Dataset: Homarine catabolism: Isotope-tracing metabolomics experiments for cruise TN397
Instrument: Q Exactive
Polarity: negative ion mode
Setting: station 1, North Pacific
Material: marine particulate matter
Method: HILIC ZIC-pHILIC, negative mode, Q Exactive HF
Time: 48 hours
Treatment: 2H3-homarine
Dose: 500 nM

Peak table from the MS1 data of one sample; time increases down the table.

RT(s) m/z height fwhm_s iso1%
112 241.0719 7.9e4 20 -
112 93.0447 7.7e4 14 -
112 165.0914 6.1e4 5 -
112 199.0614 5.5e4 9 -
112 176.0935 4.6e4 9 -
112 123.9478 4.0e4 19 -
113 93.0334 4.9e5 47 -
113 108.0192 2.5e5 22 -
113 84.0192 1.5e5 37 -
113 61.0270 9.5e4 20 -
113 211.9120 8.6e4 11 -
113 152.0458 8.5e4 27 -
113 165.0186 7.7e4 12 -
113 238.1277 5.9e4 40 -
113 119.0353 5.8e4 9 -
113 149.0824 5.6e4 23 -
113 61.9695 5.6e4 11 -
113 249.1777 5.0e4 8 -
113 189.0890 4.7e4 7 -
114 99.0189 2.8e5 30 -
114 163.0393 2.0e5 6 -
114 84.0272 9.3e4 22 -
114 93.0276 6.9e4 23 -
114 146.0544 6.8e4 37 -
114 187.0976 5.4e4 11 -
114 199.0975 5.1e4 17 -
114 227.0572 5.1e4 8 -
114 137.0710 4.7e4 7 -
115 138.0187 1.5e5 14 -
115 239.1062 8.4e4 16 -
115 167.0194 7.8e4 4 -
115 117.9277 5.1e4 6 -
116 305.1244 1.3e5 10 -
116 214.0806 1.1e5 54 -
116 248.7665 6.7e4 11 -
116 144.9746 6.5e4 34 -
116 112.0142 5.2e4 19 -
117 68.0242 6.7e4 8 -
117 94.0035 5.2e4 10 -
118 135.0441 2.3e5 6 -
